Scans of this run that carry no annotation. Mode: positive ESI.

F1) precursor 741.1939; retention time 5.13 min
mz <- c(149.047, 167.061, 168.012, 168.059, 225.048, 239.094, 285.014, 299.063, 300.063, 301.064, 344.978, 355.074, 358.967, 359.022, 360.030, 361.013, 415.041, 416.034)
y <- c(126, 713, 70, 101, 188, 399, 139, 1000, 296, 170, 260, 239, 69, 441, 76, 83, 334, 139)

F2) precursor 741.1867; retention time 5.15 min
mz <- c(149.046, 167.060, 168.064, 225.045, 239.097, 281.053, 299.063, 300.067, 301.065, 303.016, 341.019, 343.014, 344.961, 359.029, 360.026, 361.018, 415.006, 415.047)
y <- c(86, 414, 81, 183, 212, 108, 1000, 205, 130, 102, 100, 91, 112, 400, 184, 74, 108, 92)

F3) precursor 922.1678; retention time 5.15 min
mz <- c(187.026, 301.141, 302.079, 302.141, 303.150, 328.887, 382.016, 547.231, 599.217, 600.289, 618.309, 643.985, 650.814)
y <- c(38, 1000, 69, 258, 66, 55, 40, 37, 37, 54, 55, 58, 39)

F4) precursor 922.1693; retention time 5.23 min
mz <- c(301.143, 302.087, 302.110, 302.141, 303.142, 342.171, 417.247, 644.022)
y <- c(1000, 45, 45, 167, 45, 31, 31, 72)

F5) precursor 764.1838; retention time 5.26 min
mz <- c(168.059, 225.049, 227.049, 239.090, 240.101, 241.093, 299.049, 300.059, 301.056, 344.981, 356.072, 357.066, 359.032, 361.031, 374.085, 417.025, 437.203, 764.187)
y <- c(112, 165, 128, 249, 126, 146, 295, 213, 418, 112, 172, 121, 279, 356, 118, 165, 155, 1000)

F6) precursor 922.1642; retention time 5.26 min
mz <- c(301.139, 302.143, 319.139, 644.015)
y <- c(1000, 125, 32, 40)

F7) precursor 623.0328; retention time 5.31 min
mz <- c(269.934, 289.947, 301.137, 327.080, 331.952, 351.963, 393.973, 413.971, 415.975, 455.990, 457.987, 475.988, 477.990, 478.978, 540.006, 541.012, 558.014, 623.030)
y <- c(51, 109, 94, 63, 120, 51, 191, 113, 122, 204, 72, 173, 373, 47, 1000, 133, 294, 999)

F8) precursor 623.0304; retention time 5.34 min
mz <- c(289.946, 301.142, 331.953, 333.949, 351.959, 393.970, 413.974, 415.970, 455.990, 457.985, 475.996, 477.989, 478.988, 540.007, 541.007, 558.017, 559.022, 623.032)
y <- c(63, 92, 137, 70, 77, 281, 150, 179, 264, 85, 283, 420, 60, 1000, 139, 394, 58, 935)

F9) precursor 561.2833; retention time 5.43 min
mz <- c(142.908, 142.943, 144.939, 147.099, 160.954, 217.017, 250.107, 301.124, 368.163, 433.251, 440.834, 441.301, 441.330, 528.315, 561.279)
y <- c(83, 658, 49, 34, 72, 38, 34, 44, 33, 38, 35, 42, 41, 292, 1000)

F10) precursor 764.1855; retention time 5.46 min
mz <- c(167.054, 168.053, 225.050, 227.045, 239.092, 240.090, 285.011, 299.065, 300.059, 301.062, 359.026, 361.031, 417.032, 437.089, 437.194, 438.203, 439.199, 764.181)
y <- c(96, 63, 57, 68, 54, 60, 81, 95, 91, 79, 66, 104, 54, 59, 1000, 257, 60, 358)

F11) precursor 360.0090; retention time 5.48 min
mz <- c(145.106, 271.102, 293.031, 297.064, 301.138, 341.096, 342.189)
y <- c(187, 127, 133, 133, 1000, 131, 146)

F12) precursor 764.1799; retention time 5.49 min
mz <- c(167.063, 226.045, 239.094, 240.093, 299.059, 300.034, 300.054, 301.058, 357.081, 359.031, 361.015, 416.004, 431.076, 437.125, 437.195, 438.188, 439.203, 764.175)
y <- c(168, 150, 138, 80, 194, 107, 122, 258, 173, 145, 90, 81, 81, 177, 1000, 139, 83, 478)

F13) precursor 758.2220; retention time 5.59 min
mz <- c(167.058, 225.046, 239.096, 240.095, 281.055, 299.059, 300.062, 301.065, 341.014, 344.974, 355.070, 359.028, 360.031, 361.009, 361.031, 415.040, 416.037, 429.091)
y <- c(451, 372, 589, 161, 116, 1000, 257, 119, 121, 94, 294, 568, 208, 105, 109, 299, 118, 127)

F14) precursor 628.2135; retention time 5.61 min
mz <- c(301.057, 301.141, 302.146, 319.147, 349.065)
y <- c(44, 1000, 196, 34, 168)

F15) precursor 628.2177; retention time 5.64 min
mz <- c(301.064, 301.141, 302.149, 305.099, 348.989, 349.058, 350.059)
y <- c(39, 1000, 172, 43, 58, 178, 32)

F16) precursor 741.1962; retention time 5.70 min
mz <- c(149.046, 167.058, 223.070, 225.045, 239.085, 240.097, 281.051, 285.010, 299.062, 300.062, 301.062, 301.144, 355.053, 356.074, 359.025, 360.036, 415.035, 417.045)
y <- c(143, 320, 65, 150, 185, 137, 110, 89, 1000, 249, 108, 65, 118, 88, 322, 187, 104, 68)

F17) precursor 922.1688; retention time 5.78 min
mz <- c(301.141, 302.093, 302.146, 342.168, 644.020)
y <- c(1000, 44, 151, 37, 53)

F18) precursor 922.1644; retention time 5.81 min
mz <- c(301.074, 301.142, 302.142, 342.168, 644.008)
y <- c(39, 1000, 196, 33, 53)

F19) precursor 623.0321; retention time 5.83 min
mz <- c(287.949, 289.944, 291.935, 301.138, 331.954, 351.961, 353.953, 393.968, 413.979, 415.971, 455.987, 457.982, 475.995, 477.991, 540.004, 541.010, 558.019, 623.034)
y <- c(66, 50, 59, 71, 123, 97, 57, 272, 152, 161, 214, 70, 220, 452, 1000, 126, 267, 964)

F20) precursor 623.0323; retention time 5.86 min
mz <- c(289.942, 290.929, 301.138, 331.953, 351.954, 373.963, 393.970, 413.972, 415.971, 455.983, 457.986, 475.991, 477.991, 478.978, 540.005, 541.005, 558.016, 623.031)
y <- c(73, 56, 74, 95, 84, 55, 237, 127, 110, 170, 86, 220, 479, 54, 1000, 109, 301, 895)

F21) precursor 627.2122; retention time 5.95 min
mz <- c(301.139, 302.147, 303.147, 349.053, 350.066, 624.047)
y <- c(1000, 141, 34, 125, 41, 74)

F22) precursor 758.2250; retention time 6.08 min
mz <- c(167.060, 184.070, 225.046, 239.097, 240.101, 241.104, 281.055, 299.061, 300.064, 301.057, 341.019, 355.068, 359.026, 360.025, 361.022, 415.040, 429.090, 503.118)
y <- c(669, 206, 318, 583, 137, 107, 101, 1000, 336, 125, 142, 362, 667, 172, 129, 354, 210, 111)

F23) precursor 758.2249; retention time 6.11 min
mz <- c(149.051, 167.058, 184.072, 225.046, 226.039, 239.095, 281.053, 299.062, 300.065, 344.972, 355.066, 359.027, 360.030, 361.023, 373.084, 415.000, 415.038, 429.094)
y <- c(103, 442, 140, 256, 104, 429, 113, 1000, 270, 150, 200, 574, 178, 104, 106, 111, 254, 110)

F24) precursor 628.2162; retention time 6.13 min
mz <- c(258.904, 301.140, 302.141, 349.062, 350.062)
y <- c(31, 1000, 150, 158, 72)

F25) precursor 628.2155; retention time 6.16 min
mz <- c(222.099, 300.172, 301.075, 301.139, 302.138, 303.144, 305.102, 342.141, 349.020, 349.058, 350.049)
y <- c(30, 30, 50, 1000, 315, 34, 62, 34, 51, 189, 36)

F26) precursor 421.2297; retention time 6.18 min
mz <- c(119.088, 146.987, 203.038, 216.057, 220.990, 221.060, 222.054, 244.081, 248.065, 271.058, 301.137, 315.069, 321.145, 322.146, 323.109, 323.149, 421.227)
y <- c(48, 510, 110, 84, 63, 491, 63, 49, 47, 52, 85, 63, 1000, 77, 59, 70, 915)

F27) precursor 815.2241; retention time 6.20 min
mz <- c(167.064, 169.050, 184.030, 184.076, 185.083, 225.050, 239.097, 285.008, 299.000, 299.058, 300.064, 301.059, 304.027, 355.069, 359.036, 373.075, 414.999, 421.214)
y <- c(122, 56, 56, 1000, 104, 202, 222, 154, 98, 273, 57, 61, 54, 291, 136, 113, 64, 76)

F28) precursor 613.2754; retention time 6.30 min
mz <- c(301.084, 301.143, 302.144, 335.032, 335.125, 335.210, 336.064, 336.129, 337.102, 349.048)
y <- c(32, 257, 95, 42, 1000, 41, 36, 234, 100, 31)

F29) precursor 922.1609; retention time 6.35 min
mz <- c(301.064, 301.143, 302.142, 303.148, 342.166, 644.011)
y <- c(33, 1000, 124, 40, 43, 46)

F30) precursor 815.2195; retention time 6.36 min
mz <- c(167.060, 175.032, 184.075, 185.082, 225.041, 239.097, 240.102, 285.011, 299.057, 300.061, 301.058, 355.068, 356.063, 357.078, 359.036, 360.018, 415.023, 429.083)
y <- c(153, 61, 1000, 61, 80, 162, 83, 132, 292, 83, 74, 269, 79, 94, 84, 72, 87, 138)

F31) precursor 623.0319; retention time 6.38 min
mz <- c(269.937, 289.948, 301.140, 331.953, 351.959, 353.964, 393.971, 413.979, 415.971, 416.960, 455.988, 457.983, 475.995, 477.986, 540.004, 541.005, 558.020, 623.030)
y <- c(60, 84, 119, 142, 110, 61, 291, 183, 144, 60, 232, 110, 244, 439, 1000, 135, 302, 970)

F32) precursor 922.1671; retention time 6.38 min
mz <- c(301.142, 302.137, 644.002, 644.033)
y <- c(1000, 235, 43, 53)

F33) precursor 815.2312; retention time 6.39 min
mz <- c(167.061, 184.076, 185.079, 239.097, 240.089, 285.019, 287.085, 299.053, 300.077, 301.126, 303.022, 355.070, 356.077, 357.019, 357.050, 373.081, 415.028, 472.933)
y <- c(95, 1000, 122, 154, 78, 50, 52, 229, 60, 56, 47, 250, 72, 48, 44, 50, 48, 46)

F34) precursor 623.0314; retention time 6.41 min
mz <- c(289.941, 290.929, 301.140, 331.953, 349.966, 351.959, 393.969, 413.977, 415.969, 455.989, 475.994, 477.990, 478.990, 540.007, 541.006, 557.960, 558.015, 623.032)
y <- c(93, 70, 76, 92, 64, 107, 195, 153, 156, 200, 202, 305, 71, 1000, 120, 60, 252, 876)

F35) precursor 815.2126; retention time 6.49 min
mz <- c(125.002, 149.054, 167.056, 184.021, 184.075, 225.021, 239.102, 240.098, 268.992, 284.963, 285.013, 299.065, 300.054, 300.076, 355.064, 356.077, 357.055, 359.030)
y <- c(50, 54, 92, 77, 1000, 42, 161, 37, 42, 39, 55, 123, 39, 76, 118, 61, 42, 87)

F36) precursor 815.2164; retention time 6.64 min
mz <- c(167.058, 168.056, 184.077, 185.082, 186.084, 225.042, 239.090, 240.085, 285.013, 299.059, 301.051, 313.121, 344.974, 355.061, 356.070, 359.021, 400.997, 429.076)
y <- c(120, 60, 1000, 88, 55, 40, 104, 57, 73, 171, 59, 36, 57, 138, 84, 72, 42, 54)

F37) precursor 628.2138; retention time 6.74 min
mz <- c(186.081, 245.033, 255.197, 300.049, 301.057, 301.142, 302.148, 303.150, 349.063, 350.046, 350.070, 351.234, 454.123)
y <- c(33, 37, 32, 33, 43, 1000, 243, 68, 220, 59, 44, 46, 34)

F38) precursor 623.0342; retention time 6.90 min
mz <- c(125.999, 287.949, 289.941, 331.952, 351.960, 393.970, 413.972, 415.972, 455.986, 457.977, 475.992, 477.985, 478.999, 540.008, 541.010, 558.018, 559.019, 623.035)
y <- c(69, 67, 67, 119, 70, 242, 205, 129, 221, 98, 228, 375, 73, 959, 114, 388, 70, 1000)

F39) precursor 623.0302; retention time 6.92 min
mz <- c(269.935, 289.947, 301.136, 309.952, 329.952, 331.957, 351.959, 393.969, 413.973, 415.974, 455.989, 475.997, 477.989, 539.911, 540.006, 541.008, 558.015, 623.033)
y <- c(55, 77, 98, 71, 52, 99, 106, 202, 137, 114, 167, 209, 387, 68, 1000, 101, 250, 874)

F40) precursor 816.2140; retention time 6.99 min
mz <- c(167.063, 184.076, 185.081, 186.081, 225.036, 239.096, 240.093, 241.109, 285.006, 299.063, 300.058, 344.985, 355.073, 356.072, 357.034, 358.073, 359.023, 361.020)
y <- c(76, 1000, 107, 31, 37, 178, 46, 36, 50, 146, 84, 36, 141, 32, 33, 30, 82, 31)

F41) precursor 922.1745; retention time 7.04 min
mz <- c(104.113, 158.963, 184.078, 192.965, 301.094, 301.141, 302.141, 303.137, 336.059, 401.016, 542.499, 644.018, 645.028)
y <- c(61, 76, 73, 67, 175, 1000, 173, 71, 57, 56, 65, 98, 72)

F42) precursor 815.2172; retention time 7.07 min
mz <- c(167.061, 184.026, 184.076, 185.081, 239.098, 285.017, 299.062, 300.067, 355.069, 356.059)
y <- c(53, 33, 1000, 76, 79, 49, 137, 37, 165, 33)

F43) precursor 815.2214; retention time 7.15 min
mz <- c(184.077, 185.079, 239.095, 285.011, 299.058, 300.067, 301.067, 355.068, 359.001, 415.037)
y <- c(1000, 50, 105, 62, 91, 41, 33, 118, 35, 31)

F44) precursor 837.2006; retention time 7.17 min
mz <- c(149.053, 167.059, 184.075, 225.055, 239.101, 240.098, 284.999, 299.004, 299.056, 300.062, 301.062, 355.058, 356.070, 357.063, 359.035, 361.014, 429.085, 837.201)
y <- c(109, 359, 621, 96, 205, 92, 179, 96, 241, 247, 181, 228, 363, 270, 256, 109, 93, 1000)

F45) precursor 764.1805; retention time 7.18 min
mz <- c(125.004, 135.005, 184.076, 185.079, 226.954, 227.040, 299.069, 301.046, 301.146, 357.040, 416.049, 427.217, 487.344, 764.184)
y <- c(34, 39, 1000, 89, 35, 40, 70, 44, 32, 38, 33, 46, 31, 127)

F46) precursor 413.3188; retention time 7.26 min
mz <- c(101.069, 124.114, 198.969, 264.272, 272.084, 339.143, 373.209, 413.324)
y <- c(54, 61, 54, 67, 51, 65, 52, 1000)

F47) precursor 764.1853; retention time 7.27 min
mz <- c(125.004, 135.013, 167.050, 184.077, 185.075, 226.947, 239.092, 283.004, 288.919, 299.064, 301.060, 314.962, 359.046, 437.166, 465.294, 506.085, 707.508, 764.185)
y <- c(61, 35, 36, 1000, 114, 56, 42, 38, 40, 56, 69, 35, 42, 43, 40, 35, 38, 155)

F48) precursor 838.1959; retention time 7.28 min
mz <- c(168.066, 184.074, 185.077, 239.101, 240.095, 299.055, 300.056, 301.063, 355.068, 356.059, 356.082, 357.070, 358.079, 415.048, 652.602, 653.598, 654.610, 838.207)
y <- c(77, 457, 74, 228, 158, 80, 110, 92, 167, 69, 92, 280, 91, 75, 80, 91, 102, 1000)

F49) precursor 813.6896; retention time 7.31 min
mz <- c(167.059, 184.077, 185.079, 239.097, 285.012, 299.059, 355.071, 356.069, 359.018, 373.076)
y <- c(43, 1000, 59, 137, 52, 128, 91, 43, 30, 31)

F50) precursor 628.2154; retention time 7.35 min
mz <- c(180.908, 216.919, 301.051, 301.139, 302.150, 303.133, 319.118, 348.251, 349.054, 350.061)
y <- c(54, 64, 63, 1000, 224, 59, 62, 53, 142, 66)

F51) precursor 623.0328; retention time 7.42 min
mz <- c(287.950, 301.135, 331.949, 351.959, 353.950, 393.972, 413.983, 415.968, 455.988, 457.987, 475.992, 477.989, 478.973, 540.006, 540.987, 541.010, 558.018, 623.029)
y <- c(82, 76, 107, 141, 80, 241, 123, 86, 213, 90, 155, 392, 77, 1000, 86, 89, 385, 817)

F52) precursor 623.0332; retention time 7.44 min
mz <- c(287.956, 289.941, 290.930, 291.943, 331.954, 333.949, 351.966, 373.962, 393.973, 413.976, 415.973, 455.985, 475.994, 477.990, 540.007, 541.000, 558.015, 623.032)
y <- c(63, 57, 52, 64, 93, 50, 107, 60, 252, 147, 118, 155, 183, 427, 1000, 104, 376, 897)

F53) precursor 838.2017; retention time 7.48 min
mz <- c(149.049, 167.059, 184.076, 185.079, 225.048, 239.095, 299.051, 300.061, 301.048, 344.968, 356.066, 357.075, 359.033, 361.024, 652.544, 776.603, 782.572, 838.196)
y <- c(64, 107, 450, 104, 105, 166, 139, 134, 61, 65, 66, 106, 81, 83, 73, 69, 64, 1000)

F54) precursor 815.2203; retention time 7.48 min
mz <- c(167.058, 184.075, 185.079, 225.041, 239.096, 285.008, 299.063, 300.057, 355.067, 356.069, 357.060, 359.030, 373.079, 415.038, 419.002)
y <- c(75, 1000, 90, 35, 129, 33, 147, 46, 195, 51, 50, 57, 30, 30, 38)

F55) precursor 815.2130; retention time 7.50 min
mz <- c(167.056, 184.076, 185.077, 225.050, 239.097, 240.094, 299.057, 300.067, 355.068, 356.070, 357.067, 359.030, 373.078, 415.034, 429.094)
y <- c(38, 1000, 75, 51, 145, 30, 178, 64, 264, 69, 58, 65, 45, 50, 40)

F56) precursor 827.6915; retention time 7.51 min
mz <- c(167.059, 184.013, 184.076, 185.076, 216.925, 221.083, 225.008, 225.045, 226.955, 239.098, 299.011, 299.062, 355.067, 359.031, 373.083, 415.041, 764.620)
y <- c(93, 46, 1000, 55, 41, 30, 31, 116, 35, 153, 56, 116, 143, 60, 58, 60, 34)

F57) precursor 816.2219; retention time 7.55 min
mz <- c(167.058, 184.019, 184.077, 185.079, 225.046, 239.098, 240.100, 285.006, 299.061, 300.062, 355.066, 356.070, 357.069, 359.030, 373.078)
y <- c(88, 35, 1000, 69, 52, 105, 39, 45, 178, 70, 138, 43, 38, 79, 35)

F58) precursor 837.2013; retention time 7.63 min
mz <- c(146.985, 167.060, 184.077, 225.044, 239.097, 241.091, 285.011, 299.062, 300.064, 301.058, 355.070, 356.068, 357.067, 358.072, 359.015, 361.028, 652.577, 837.204)
y <- c(68, 213, 465, 81, 231, 98, 82, 162, 177, 121, 247, 220, 206, 81, 73, 70, 92, 1000)

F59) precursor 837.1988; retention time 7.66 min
mz <- c(167.063, 184.077, 225.048, 226.936, 239.092, 240.090, 241.099, 299.062, 300.060, 301.065, 355.074, 356.071, 357.062, 358.069, 359.040, 360.033, 652.598, 837.196)
y <- c(88, 845, 72, 89, 187, 125, 69, 163, 130, 68, 242, 246, 204, 80, 73, 71, 72, 1000)

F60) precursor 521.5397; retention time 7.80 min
mz <- c(135.056, 243.128, 279.287, 283.312, 286.023, 437.192, 503.452, 503.485, 503.531, 521.535)
y <- c(37, 36, 54, 38, 44, 37, 48, 51, 84, 1000)

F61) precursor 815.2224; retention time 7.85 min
mz <- c(167.060, 184.076, 185.080, 225.046, 239.094, 240.098, 285.007, 299.060, 300.061, 303.022, 344.981, 355.068, 356.068, 357.073, 359.028, 360.023, 373.080, 415.036)
y <- c(141, 1000, 69, 73, 212, 46, 109, 230, 55, 44, 53, 240, 56, 37, 135, 35, 36, 41)

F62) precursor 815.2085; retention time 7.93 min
mz <- c(149.047, 167.060, 184.076, 185.079, 225.045, 239.094, 240.098, 285.011, 299.061, 300.061, 301.060, 344.980, 355.067, 356.069, 357.067, 359.028, 373.079, 415.033)
y <- c(36, 119, 1000, 62, 80, 161, 39, 97, 183, 65, 32, 47, 237, 53, 70, 105, 35, 33)

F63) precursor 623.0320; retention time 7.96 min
mz <- c(204.978, 269.939, 287.950, 289.942, 290.930, 301.140, 311.947, 331.951, 393.973, 413.972, 415.974, 455.986, 475.985, 477.987, 540.006, 541.004, 558.021, 623.035)
y <- c(66, 82, 91, 82, 80, 129, 63, 146, 237, 140, 107, 223, 255, 551, 1000, 122, 380, 887)

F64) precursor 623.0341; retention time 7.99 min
mz <- c(245.942, 292.924, 301.146, 331.959, 351.964, 373.966, 391.978, 393.970, 413.971, 415.970, 455.983, 475.990, 477.988, 478.990, 540.002, 541.010, 558.013, 623.029)
y <- c(88, 78, 69, 141, 115, 71, 86, 417, 141, 181, 270, 277, 392, 99, 975, 162, 324, 1000)

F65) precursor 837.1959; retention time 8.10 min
mz <- c(167.062, 184.047, 184.077, 239.096, 240.094, 241.093, 285.010, 299.062, 300.066, 301.059, 355.068, 356.071, 357.065, 359.025, 360.031, 415.038, 417.034, 837.199)
y <- c(78, 37, 239, 144, 44, 51, 45, 116, 66, 94, 109, 117, 99, 64, 41, 37, 38, 1000)

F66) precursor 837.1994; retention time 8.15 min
mz <- c(146.985, 167.057, 184.075, 225.046, 239.096, 240.097, 241.089, 299.064, 300.062, 301.055, 355.069, 356.071, 357.066, 358.069, 359.032, 360.030, 652.595, 837.195)
y <- c(35, 79, 220, 52, 128, 50, 47, 144, 74, 39, 159, 113, 96, 34, 95, 41, 42, 1000)

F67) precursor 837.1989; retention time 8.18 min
mz <- c(167.060, 184.075, 185.082, 225.041, 239.093, 240.094, 241.096, 299.061, 300.063, 301.055, 355.071, 356.071, 357.071, 358.074, 359.029, 361.025, 776.589, 837.198)
y <- c(61, 212, 34, 66, 132, 46, 46, 102, 101, 69, 156, 133, 93, 54, 47, 43, 41, 1000)

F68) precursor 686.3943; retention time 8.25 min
mz <- c(239.087, 349.059, 350.055, 351.065, 359.018, 360.299, 360.327, 361.316, 367.029, 367.074, 390.090, 628.258)
y <- c(31, 1000, 121, 30, 45, 63, 213, 33, 42, 56, 45, 33)

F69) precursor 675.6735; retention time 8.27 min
mz <- c(97.109, 111.121, 114.095, 121.108, 135.119, 139.111, 153.131, 184.074, 200.954, 212.210, 219.213, 303.274, 321.311, 336.929, 337.110, 338.344, 339.332, 349.064)
y <- c(71, 99, 78, 89, 136, 68, 83, 1000, 571, 112, 116, 103, 207, 95, 173, 457, 134, 193)

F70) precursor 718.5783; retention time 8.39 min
mz <- c(184.077, 185.059, 185.085, 200.957, 216.919, 226.958, 242.944, 244.976, 310.841, 310.929, 312.942, 320.853, 378.907, 437.164, 441.299, 514.873)
y <- c(1000, 41, 40, 49, 55, 110, 35, 35, 33, 54, 31, 35, 108, 41, 37, 38)

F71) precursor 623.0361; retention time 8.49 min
mz <- c(226.956, 309.951, 331.954, 351.949, 373.972, 393.970, 395.971, 413.979, 415.975, 455.992, 457.980, 475.994, 477.984, 540.005, 541.014, 558.013, 602.013, 623.037)
y <- c(111, 62, 126, 100, 78, 181, 103, 110, 153, 183, 72, 175, 322, 1000, 174, 373, 64, 629)

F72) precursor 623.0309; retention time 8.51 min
mz <- c(125.996, 200.948, 216.929, 290.926, 331.955, 351.934, 353.955, 373.971, 393.971, 413.976, 415.975, 455.990, 475.998, 477.985, 540.007, 541.013, 558.018, 623.028)
y <- c(114, 87, 91, 89, 215, 107, 105, 95, 281, 137, 167, 273, 277, 304, 1000, 103, 326, 952)

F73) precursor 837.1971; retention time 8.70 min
mz <- c(167.057, 168.062, 184.075, 225.042, 226.954, 239.093, 240.094, 241.091, 299.063, 300.052, 301.059, 355.068, 356.068, 357.068, 358.066, 359.032, 361.025, 837.196)
y <- c(66, 36, 47, 58, 68, 126, 50, 53, 134, 58, 72, 162, 118, 110, 40, 51, 40, 1000)

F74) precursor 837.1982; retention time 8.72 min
mz <- c(167.059, 184.073, 225.041, 226.952, 239.098, 240.098, 241.093, 299.062, 300.060, 301.060, 355.070, 356.070, 357.067, 358.065, 359.029, 360.031, 361.030, 837.198)
y <- c(109, 51, 44, 39, 107, 42, 54, 135, 72, 62, 125, 99, 114, 48, 40, 30, 38, 1000)

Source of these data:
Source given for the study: animalia
MS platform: maXis
Preparation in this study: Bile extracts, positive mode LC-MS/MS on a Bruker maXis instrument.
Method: positive mode LC-MS/MS, maXis
Material: bile
Study: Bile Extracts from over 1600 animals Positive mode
